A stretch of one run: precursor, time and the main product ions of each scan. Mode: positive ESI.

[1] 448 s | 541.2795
ions <- data.frame(mz = c(123.114, 209.080, 237.112, 283.264, 284.266, 295.151, 340.320, 512.246, 538.252, 541.280),
  intensity = c(6, 6, 11, 13, 8, 5, 38, 5, 7, 100))

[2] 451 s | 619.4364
ions <- data.frame(mz = c(351.960, 393.970, 413.978, 415.971, 455.988, 475.994, 477.988, 540.007, 558.016, 619.437),
  intensity = c(9, 19, 14, 12, 13, 20, 48, 100, 38, 28))

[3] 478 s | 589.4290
ions <- data.frame(mz = c(123.039, 161.093, 197.079, 223.094, 251.127, 323.141, 519.273, 520.277, 587.418, 589.429),
  intensity = c(5, 4, 3, 3, 3, 3, 4, 3, 3, 100))

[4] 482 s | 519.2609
ions <- data.frame(mz = c(207.099, 307.110, 363.172, 450.275, 462.247, 463.245, 493.257, 506.241, 517.384, 519.263),
  intensity = c(3, 6, 8, 4, 5, 4, 5, 3, 6, 100))

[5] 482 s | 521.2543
ions <- data.frame(mz = c(237.114, 433.205, 434.250, 449.271, 450.271, 462.242, 493.257, 506.229, 519.260, 521.257),
  intensity = c(1, 1, 1, 4, 2, 7, 4, 1, 29, 100))

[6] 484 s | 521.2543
ions <- data.frame(mz = c(433.192, 447.224, 449.272, 462.241, 463.242, 492.224, 493.261, 519.260, 519.404, 521.256),
  intensity = c(1, 2, 3, 6, 1, 2, 6, 27, 1, 100))

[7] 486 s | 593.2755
ions <- data.frame(mz = c(149.057, 181.083, 251.130, 344.658, 365.161, 533.251, 534.261, 591.315, 591.409, 593.277),
  intensity = c(3, 3, 3, 3, 4, 11, 10, 6, 6, 100))

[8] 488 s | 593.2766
ions <- data.frame(mz = c(123.039, 197.080, 258.981, 533.262, 534.265, 590.409, 591.386, 591.427, 593.276),
  intensity = c(9, 11, 6, 9, 7, 5, 6, 9, 100))

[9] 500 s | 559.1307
ions <- data.frame(mz = c(123.042, 151.071, 221.117, 223.093, 237.110, 253.139, 295.150, 301.214, 357.068, 559.131),
  intensity = c(9, 5, 5, 6, 7, 5, 8, 17, 5, 100))

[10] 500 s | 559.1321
ions <- data.frame(mz = c(123.040, 181.083, 195.100, 197.074, 237.108, 255.117, 295.153, 301.202, 557.289, 559.131),
  intensity = c(7, 7, 6, 4, 10, 4, 6, 5, 5, 100))

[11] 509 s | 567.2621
ions <- data.frame(mz = c(195.097, 209.078, 223.093, 310.306, 505.262, 523.271, 524.280, 539.277, 565.244, 567.260),
  intensity = c(7, 6, 6, 8, 17, 13, 6, 6, 23, 100))

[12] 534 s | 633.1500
ions <- data.frame(mz = c(123.040, 137.056, 225.059, 287.005, 299.061, 329.156, 355.071, 356.075, 357.067, 633.150),
  intensity = c(5, 6, 3, 3, 4, 5, 4, 3, 4, 100))

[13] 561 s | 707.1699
ions <- data.frame(mz = c(137.054, 197.078, 209.078, 237.108, 255.121, 263.128, 323.150, 705.390, 705.499, 707.169),
  intensity = c(8, 5, 5, 6, 6, 4, 6, 7, 4, 100))

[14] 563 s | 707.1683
ions <- data.frame(mz = c(177.090, 209.082, 223.067, 237.112, 300.059, 355.064, 356.066, 357.069, 705.376, 707.170),
  intensity = c(2, 3, 2, 2, 2, 2, 2, 4, 2, 100))

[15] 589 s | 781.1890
ions <- data.frame(mz = c(193.083, 197.073, 237.110, 267.118, 271.111, 355.069, 357.072, 381.191, 437.208, 781.189),
  intensity = c(3, 3, 3, 3, 3, 5, 4, 3, 3, 100))

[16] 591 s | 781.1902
ions <- data.frame(mz = c(181.084, 195.100, 197.081, 223.062, 237.109, 255.123, 355.076, 357.072, 359.029, 781.187),
  intensity = c(3, 3, 3, 3, 6, 4, 6, 4, 4, 100))

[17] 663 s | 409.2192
ions <- data.frame(mz = c(123.040, 179.067, 179.105, 195.099, 221.117, 223.092, 237.109, 349.197, 351.176, 409.218),
  intensity = c(45, 64, 23, 29, 23, 28, 100, 24, 40, 47))

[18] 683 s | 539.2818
ions <- data.frame(mz = c(193.082, 235.129, 237.109, 251.123, 281.295, 282.280, 283.281, 295.152, 299.307, 537.267),
  intensity = c(12, 13, 16, 12, 17, 100, 20, 19, 20, 12))

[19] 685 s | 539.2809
ions <- data.frame(mz = c(123.041, 181.082, 195.096, 237.110, 251.125, 282.280, 283.282, 295.151, 299.305, 537.263),
  intensity = c(17, 15, 16, 23, 14, 100, 30, 23, 18, 18))

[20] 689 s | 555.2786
ions <- data.frame(mz = c(123.041, 181.083, 193.085, 209.075, 223.093, 237.110, 251.124, 295.153, 311.147, 553.293),
  intensity = c(100, 65, 38, 40, 39, 80, 37, 54, 60, 41))

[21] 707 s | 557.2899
ions <- data.frame(mz = c(123.041, 165.051, 181.083, 193.083, 195.098, 235.131, 237.109, 253.141, 295.153, 555.293),
  intensity = c(99, 39, 77, 65, 51, 44, 100, 58, 55, 45))

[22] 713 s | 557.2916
ions <- data.frame(mz = c(123.041, 158.964, 179.068, 181.083, 195.097, 226.951, 237.110, 251.125, 295.154, 557.294),
  intensity = c(100, 46, 44, 64, 42, 42, 81, 60, 45, 43))

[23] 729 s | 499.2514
ions <- data.frame(mz = c(90.976, 158.963, 184.890, 195.092, 226.951, 227.953, 231.099, 237.105, 252.874, 322.136),
  intensity = c(37, 100, 9, 2, 68, 3, 2, 3, 6, 2))

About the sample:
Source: Ceratotherium simum simum
Mass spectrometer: maXis
Preparation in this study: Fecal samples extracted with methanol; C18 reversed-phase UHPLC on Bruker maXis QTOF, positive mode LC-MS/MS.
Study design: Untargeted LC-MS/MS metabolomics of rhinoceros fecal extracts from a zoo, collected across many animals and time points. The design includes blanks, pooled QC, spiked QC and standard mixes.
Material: feces
Method: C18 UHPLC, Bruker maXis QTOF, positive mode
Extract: methanol
Study: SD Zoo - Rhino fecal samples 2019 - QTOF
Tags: rhino, transition, fecal metabolome
Accession: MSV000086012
